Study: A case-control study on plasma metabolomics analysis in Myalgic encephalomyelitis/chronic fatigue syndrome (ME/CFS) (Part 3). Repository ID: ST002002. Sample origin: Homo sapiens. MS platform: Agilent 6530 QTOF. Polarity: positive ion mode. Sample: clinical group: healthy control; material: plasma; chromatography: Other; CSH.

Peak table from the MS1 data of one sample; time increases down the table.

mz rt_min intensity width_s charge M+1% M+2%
230.139 4.37 5.1e3 36 - - -
576.510 4.37 4.5e3 4 - - -
798.565 4.37 2.5e3 4 1 48 -
544.918 4.37 2.5e3 4 - - -
167.147 4.37 2.3e3 4 - - -
300.147 4.37 7.0e3 16 - - -
462.146 4.37 5.3e3 4 1 40 35
153.134 4.37 3.5e3 3 - - -
303.307 4.38 4.8e3 26 - - -
450.353 4.38 2.6e3 6 - - -
254.823 4.38 2.4e3 14 - - -
445.365 4.39 2.3e3 4 - - -
254.243 4.39 2.3e3 8 - - -
197.176 4.40 6.8e3 14 - - -
228.106 4.40 4.6e3 33 - - -
727.573 4.41 6.2e3 8 - - -
206.094 4.41 3.6e3 9 - - -
214.193 4.42 7.5e3 23 - - -
250.989 4.42 3.6e3 6 - - -
214.090 4.42 2.4e3 9 - - -
774.563 4.42 7.6e3 5 1 60 -
240.227 4.43 7.9e3 29 - - -
601.512 4.43 3.4e3 4 - - -
548.922 4.44 2.6e3 4 - - -
255.235 4.45 5.6e3 10 - - -
753.531 4.45 4.8e3 5 - - -
165.112 4.45 4.4e3 26 - - -
166.100 4.45 3.3e3 3 - - -
711.541 4.45 3.1e3 4 - - -
138.123 4.45 2.5e3 6 - - -
217.103 4.45 2.3e3 4 - - -
228.208 4.46 7.6e3 41 - - -
255.235 4.46 6.1e3 26 - - -
814.422 4.46 4.9e3 4 1 53 66
258.099 4.46 4.5e3 59 - - -
162.120 4.46 2.7e3 7 - - -
300.147 4.47 7.4e3 36 - - -
728.566 4.47 2.9e3 2 - - -
721.581 4.47 3.9e3 4 - - -
352.105 4.47 3.0e3 9 - - -
614.406 4.48 3.8e3 5 - - -
466.535 4.48 3.3e3 5 - - -
151.094 4.48 3.0e3 12 - - -
752.520 4.48 2.8e3 3 - - -
855.403 4.49 3.1e3 4 1 60 68
733.544 4.49 2.9e3 4 - - -
152.050 4.49 2.4e3 10 - - -
618.512 4.51 7.6e3 7 1 53 29
135.083 4.51 7.6e3 126 - - -
531.407 4.51 6.6e3 6 1 46 -
632.529 4.51 4.1e3 7 - - -
856.582 4.51 3.0e3 5 - - -
750.555 4.52 3.1e3 17 - - -
323.193 4.52 2.7e3 9 - - -
792.552 4.52 8.9e3 5 1 49 -
536.910 4.52 2.3e3 13 1 49 -
570.449 4.53 3.2e3 5 - - -
881.418 4.54 4.3e3 4 - - -
716.580 4.54 2.9e3 4 - - -
634.508 4.56 7.2e3 6 1 48 -
778.540 4.56 5.2e3 9 - - -
239.148 4.56 3.1e3 6 - - -
199.174 4.56 2.9e3 15 - - -
283.263 4.56 2.6e3 11 - - -
836.504 4.56 2.4e3 10 - - -
703.570 4.56 2.3e3 6 - - -
886.506 4.57 4.4e3 5 1 74 -
591.440 4.57 2.9e3 5 1 57 -
564.426 4.57 5.4e3 6 1 44 -
648.525 4.57 4.8e3 6 1 51 -
931.433 4.57 4.4e3 5 - - -
1283.366 4.57 4.0e3 5 - - -
864.618 4.57 3.6e3 2 1 55 -
1310.374 4.57 3.0e3 6 1 61 -
151.098 4.57 2.8e3 4 - - -
430.376 4.57 2.5e3 7 - - -
436.334 4.57 2.4e3 16 - - -
615.417 4.57 2.4e3 4 - - -
381.289 4.57 2.3e3 2 - - -
783.557 4.58 1.1e4 3 - - -
802.534 4.58 1.0e4 5 1 52 -
715.574 4.58 8.1e3 5 1 55 -
719.566 4.58 7.3e3 6 1 49 -
838.604 4.58 6.1e3 3 1 56 -
828.550 4.58 5.6e3 6 1 72 -
218.122 4.58 2.4e3 9 - - -
392.290 4.59 4.5e3 6 - - -
429.371 4.59 3.5e3 11 - - -
165.114 4.59 3.2e3 6 - - -
1308.382 4.59 2.6e3 6 1 85 -
905.417 4.60 6.3e3 5 1 50 -
1282.364 4.60 4.8e3 5 - - -
850.255 4.60 4.3e3 4 - - -
860.492 4.60 3.5e3 4 1 73 -
933.430 4.60 3.0e3 6 1 79 -
1285.359 4.60 2.7e3 3 - - -
932.439 4.60 2.4e3 6 - - -
303.307 4.61 5.5e3 36 - - -
219.206 4.61 2.9e3 6 - - -
300.287 4.62 5.4e3 17 - - -
197.176 4.62 5.3e3 11 - - -
851.251 4.62 3.9e3 4 1 77 51
844.517 4.62 2.5e3 4 - - -
717.580 4.62 3.3e3 2 - - -
165.111 4.62 2.5e3 4 - - -
153.137 4.63 3.6e3 4 - - -
883.417 4.63 2.5e3 6 - - -
1024.676 4.63 2.3e3 4 - - -
272.260 4.65 3.7e3 4 - - -
255.235 4.66 4.9e3 4 - - -
908.433 4.66 4.6e3 5 - - -
888.523 4.66 4.0e3 5 - - -
717.589 4.66 3.7e3 4 - - -
445.368 4.66 3.3e3 8 - - -
551.931 4.66 3.1e3 5 - - -
615.414 4.66 3.0e3 13 - - -
592.945 4.66 2.6e3 20 - - -
967.390 4.66 2.5e3 8 - - -
910.435 4.67 3.9e3 6 - - -
612.552 4.67 3.8e3 7 - - -
350.262 4.67 3.6e3 3 - - -
718.549 4.67 2.8e3 5 - - -
151.095 4.67 2.5e3 6 - - -
1287.375 4.67 3.4e3 6 1 64 -
427.373 4.67 3.2e3 5 - - -
718.571 4.67 2.7e3 6 - - -
254.244 4.67 2.5e3 4 - - -
862.507 4.68 6.9e3 5 1 48 39
841.625 4.68 6.1e3 6 - - -
228.105 4.68 4.3e3 22 - - -
138.126 4.68 4.3e3 58 - - -
614.418 4.68 4.0e3 5 - - -
258.102 4.68 3.7e3 11 - - -
920.463 4.68 2.5e3 4 1 61 -
1284.381 4.69 6.7e3 5 1 76 87
200.075 4.69 4.6e3 15 - - -
205.188 4.69 3.8e3 26 - - -
826.608 4.69 3.3e3 3 - - -
153.137 4.69 3.2e3 6 - - -
427.378 4.69 2.6e3 4 - - -
907.432 4.70 8.1e3 5 1 57 84
528.493 4.70 2.7e3 2 - - -
911.435 4.70 2.3e3 4 - - -
430.370 4.71 2.6e3 5 - - -
301.144 4.71 8.0e3 7 1 33 -
740.557 4.71 2.5e3 5 - - -
840.620 4.72 9.5e3 6 - - -
1565.129 4.72 6.4e3 6 1 46 -
197.174 4.72 6.2e3 5 - - -
788.616 4.72 4.1e3 4 1 66 -
535.915 4.72 3.8e3 8 - - -
540.497 4.72 3.7e3 5 - - -
830.443 4.72 3.6e3 4 1 69 -
730.544 4.72 3.2e3 8 - - -
888.396 4.72 3.0e3 2 - - -
886.402 4.72 2.7e3 2 - - -
829.441 4.72 2.7e3 2 - - -
242.227 4.72 2.6e3 3 - - -
239.146 4.72 2.6e3 2 - - -
1205.386 4.73 4.1e3 4 1 59 82
230.141 4.73 4.1e3 8 - - -
814.599 4.73 3.2e3 7 1 63 -
748.037 4.73 2.7e3 17 - - -
1538.111 4.74 5.0e3 3 1 97 47
283.259 4.74 3.1e3 5 - - -
841.476 4.75 3.8e3 5 1 75 86
751.556 4.75 2.7e3 6 - - -
1535.123 4.75 2.3e3 4 - - -
1447.114 4.76 9.1e3 4 1 88 48
726.054 4.76 5.8e3 3 - - -
242.121 4.76 4.2e3 17 - - -
533.903 4.76 4.2e3 9 - - -
1017.838 4.76 3.7e3 6 1 56 -
206.090 4.76 3.7e3 10 - - -
1526.111 4.76 3.3e3 3 - - -
166.100 4.76 2.7e3 12 - - -
136.067 4.76 2.6e3 4 - - -
1534.007 4.76 2.6e3 2 - - -
1428.122 4.76 6.8e3 4 1 113 -
1077.335 4.76 3.8e3 3 2 72 -
606.974 4.76 3.4e3 21 - - -
592.952 4.76 3.2e3 5 - - -
152.047 4.76 3.0e3 3 - - -
199.174 4.76 2.5e3 4 - - -
380.279 4.77 9.8e3 19 - - -
1470.114 4.77 5.8e3 3 1 96 56
178.121 4.77 5.0e3 58 - - -
239.151 4.77 2.4e3 3 - - -
614.410 4.78 4.9e3 17 - - -
750.564 4.78 4.5e3 6 - - -
464.376 4.78 4.1e3 7 - - -
1128.837 4.78 3.3e3 3 - - -
343.285 4.79 9.8e3 5 2 44 -
1532.113 4.79 7.8e3 2 - - -
822.599 4.79 5.5e3 7 1 74 -
1328.435 4.79 2.7e3 5 1 99 -
480.551 4.79 2.7e3 3 - - -
162.117 4.79 2.3e3 4 - - -
1634.092 4.80 9.8e3 3 1 111 -
1573.105 4.80 8.6e3 4 1 88 49
1676.095 4.80 7.8e3 3 1 106 62
816.589 4.80 3.0e3 6 - - -
1586.110 4.80 3.0e3 5 1 84 -
1179.828 4.80 2.9e3 3 2 147 -
518.889 4.80 2.8e3 18 - - -
777.053 4.80 2.7e3 3 - - -
381.286 4.80 2.7e3 5 - - -
923.649 4.81 4.5e3 3 1 68 -
566.941 4.81 4.2e3 11 - - -
283.262 4.81 3.6e3 7 - - -
1600.116 4.81 3.6e3 6 - - -
786.571 4.81 2.9e3 3 - - -
1232.327 4.81 2.6e3 2 - - -
308.208 4.81 2.5e3 3 - - -
508.866 4.81 3.7e3 10 - - -
884.602 4.81 3.1e3 4 - - -
845.530 4.81 3.0e3 5 - - -
1576.123 4.82 5.9e3 5 1 86 51
535.912 4.82 3.7e3 21 1 47 -
1570.116 4.82 3.5e3 4 1 78 100
804.555 4.83 8.1e3 6 - - -
520.885 4.83 7.8e3 11 - - -
785.571 4.83 6.6e3 4 - - -
219.206 4.83 3.5e3 19 - - -
944.466 4.83 3.1e3 6 - - -
1601.130 4.83 2.5e3 5 - - -
1638.137 4.84 1.0e4 5 1 111 68
1535.149 4.84 7.5e3 4 1 102 64
1308.377 4.84 3.5e3 7 - - -
816.577 4.84 3.2e3 6 - - -
870.537 4.84 2.8e3 5 1 64 -
1310.378 4.84 2.8e3 7 1 60 -
272.258 4.84 2.8e3 12 - - -
946.467 4.84 2.7e3 7 - - -
931.460 4.85 1.0e4 4 - - -
1120.832 4.85 4.6e3 7 1 85 -
615.414 4.85 2.7e3 3 - - -
716.564 4.86 9.7e3 5 1 48 -
933.439 4.86 8.7e3 4 1 64 35
913.550 4.86 4.7e3 5 - - -
989.442 4.86 4.6e3 3 - - -
698.554 4.86 4.5e3 4 - - -
991.407 4.86 4.5e3 3 - - -
728.534 4.86 4.1e3 6 - - -
820.587 4.86 3.9e3 4 - - -
165.113 4.86 3.6e3 10 - - -
239.148 4.86 3.6e3 5 - - -
837.548 4.86 3.1e3 5 - - -
718.550 4.86 2.5e3 4 - - -
854.552 4.86 5.9e3 5 1 55 -
404.387 4.86 5.6e3 5 - - -
386.376 4.86 5.3e3 4 - - -
848.612 4.86 5.0e3 4 1 57 58
653.548 4.86 4.7e3 5 - - -
773.562 4.86 3.4e3 4 - - -
153.132 4.86 3.3e3 6 - - -
427.375 4.86 2.8e3 6 - - -
739.552 4.86 2.5e3 3 - - -
661.526 4.87 8.3e3 4 1 46 -
742.572 4.87 4.4e3 4 1 45 -
464.384 4.87 4.1e3 7 - - -
230.139 4.87 4.0e3 19 - - -
533.907 4.87 3.8e3 12 - - -
592.943 4.87 3.1e3 6 - - -
338.341 4.87 2.8e3 6 - - -
237.173 4.87 2.4e3 6 - - -
138.906 4.87 2.3e3 4 - - -
740.550 4.88 9.9e3 7 1 56 -
755.600 4.88 8.1e3 2 - - -
1538.132 4.88 3.4e3 5 - - -
136.064 4.88 3.1e3 6 - - -
368.411 4.88 2.3e3 4 - - -
836.563 4.89 4.8e3 5 - - -
854.456 4.89 4.6e3 2 - - -
856.458 4.89 3.9e3 4 - - -
1210.808 4.90 1.1e4 4 1 101 38
880.589 4.90 8.2e3 3 1 54 -
417.368 4.90 7.8e3 4 - - -
242.123 4.90 4.0e3 16 - - -
503.468 4.90 3.3e3 2 - - -
352.248 4.90 3.3e3 13 - - -
826.595 4.90 3.1e3 7 - - -
338.092 4.90 2.5e3 5 - - -
367.266 4.91 7.2e3 46 - - -
885.544 4.91 7.1e3 3 - - -
228.208 4.91 6.7e3 5 - - -
453.229 4.91 4.3e3 6 - - -
413.264 4.91 3.7e3 5 - - -
592.952 4.91 2.7e3 9 - - -
242.223 4.91 2.5e3 4 - - -
1237.824 4.91 4.4e3 2 1 65 -
435.316 4.91 4.2e3 7 - - -
550.415 4.92 8.8e3 2 - - -
188.055 4.92 8.6e3 29 - - -
551.420 4.92 6.0e3 3 - - -
275.276 4.92 4.1e3 30 - - -
909.435 4.92 3.8e3 3 - - -
606.978 4.92 2.5e3 11 - - -
1615.139 4.93 9.5e3 7 - - -
1511.143 4.93 4.6e3 4 1 76 -
1284.377 4.93 4.5e3 3 1 76 77
1518.119 4.93 3.7e3 4 - - -
920.465 4.93 3.6e3 6 - - -
1464.097 4.93 3.6e3 3 - - -
889.532 4.93 3.3e3 6 - - -
1096.831 4.93 3.0e3 6 1 108 -
922.460 4.93 2.7e3 3 - - -
1690.999 4.94 1.1e4 6 - - -
1688.999 4.94 9.5e3 6 - - -
1553.128 4.94 3.9e3 5 1 56 -
1667.090 4.94 2.4e3 2 1 94 88
1578.094 4.95 6.8e3 4 1 73 -
239.151 4.95 2.5e3 9 - - -
1693.001 4.96 6.0e3 6 1 52 -
300.287 4.96 5.5e3 30 - - -
1536.092 4.96 4.6e3 4 1 114 -
899.659 4.96 4.4e3 5 1 53 -
178.121 4.96 3.7e3 7 - - -
736.557 4.96 2.5e3 5 - - -
1689.998 4.96 9.5e3 6 - - -
1546.083 4.96 8.4e3 4 1 100 -
1644.072 4.96 5.9e3 4 1 112 -
1576.616 4.96 5.8e3 5 2 121 -
1615.584 4.96 3.8e3 3 1 73 66
801.550 4.96 3.5e3 5 - - -
791.248 4.96 2.7e3 2 - - -
1586.607 4.97 8.6e3 4 1 81 -
1304.438 4.97 5.4e3 6 1 64 32
794.070 4.97 4.5e3 3 - - -
1224.310 4.97 4.3e3 4 2 121 -
722.516 4.97 3.9e3 5 - - -
776.879 4.97 2.7e3 4 - - -
1253.287 4.97 2.3e3 3 2 109 -
1692.002 4.98 8.5e3 6 - - -
1575.126 4.98 8.1e3 5 1 121 87
1647.081 4.98 4.9e3 5 - - -
743.574 4.98 2.3e3 7 - - -
1487.146 4.99 9.3e3 4 1 92 45
864.518 4.99 8.4e3 5 - - -
1575.611 4.99 7.5e3 5 - - -
1197.339 4.99 4.8e3 4 - - -
1599.613 4.99 3.2e3 4 1 68 -
1600.123 4.99 3.0e3 3 1 74 -
1588.624 5.00 4.1e3 4 1 92 -
301.145 5.00 3.9e3 5 - - -
272.266 5.00 3.0e3 7 - - -
1208.336 5.00 3.0e3 2 2 159 -
283.261 5.00 2.8e3 6 - - -
255.237 5.00 2.7e3 4 - - -
1238.315 5.00 2.4e3 2 - - -
1594.134 5.01 1.1e4 5 1 54 -
1612.126 5.01 1.0e4 3 1 97 93
1654.111 5.01 9.8e3 3 1 90 49
1602.131 5.01 6.1e3 4 1 70 -
888.527 5.01 5.1e3 4 - - -
1573.117 5.01 5.0e3 4 - - -
742.583 5.01 5.0e3 6 - - -
350.256 5.01 4.8e3 2 - - -
727.575 5.01 4.5e3 5 - - -
700.572 5.01 4.2e3 5 - - -
188.058 5.01 3.6e3 5 - - -
206.095 5.01 3.5e3 3 - - -
1226.309 5.01 3.2e3 5 - - -
508.865 5.01 3.2e3 22 - - -
1183.330 5.01 4.1e3 2 1 75 102
206.089 5.01 3.8e3 11 - - -
1562.600 5.01 3.0e3 4 - - -
803.590 5.01 2.8e3 6 - - -
425.200 5.01 2.8e3 4 - - -
1512.131 5.01 2.5e3 6 - - -
413.269 5.01 2.4e3 6 - - -
793.049 5.02 5.4e3 3 - - -
1184.835 5.02 5.0e3 4 2 83 -
1632.114 5.02 4.7e3 7 1 46 -
1171.331 5.02 4.5e3 3 2 158 -
778.573 5.02 4.0e3 4 1 71 -
1665.012 5.02 3.5e3 4 1 149 -
1621.094 5.02 3.4e3 4 1 80 -
1491.116 5.03 5.8e3 5 1 54 -
748.526 5.03 4.7e3 7 - - -
1563.605 5.03 4.6e3 5 1 121 -
1463.147 5.03 4.3e3 4 1 92 -
1579.597 5.03 2.3e3 4 - - -
755.589 5.04 6.9e3 6 - - -
1571.120 5.04 6.5e3 5 - - -
1550.607 5.04 4.5e3 4 1 106 -
701.577 5.04 2.7e3 2 - - -
754.565 5.05 8.3e3 4 - - -
996.502 5.05 2.9e3 5 2 93 -
1513.142 5.05 2.6e3 9 - - -
769.565 5.06 1.1e4 5 2 71 -
778.561 5.06 4.3e3 4 - - -
817.619 5.06 7.3e3 2 - - -
1280.436 5.06 4.8e3 6 1 76 -
777.545 5.06 4.1e3 6 2 92 -
494.563 5.06 3.1e3 4 - - -
1156.821 5.06 2.7e3 3 2 71 -
175.559 5.06 2.7e3 3 - - -
848.542 5.06 2.6e3 8 - - -
1642.998 5.07 9.5e3 7 - - -
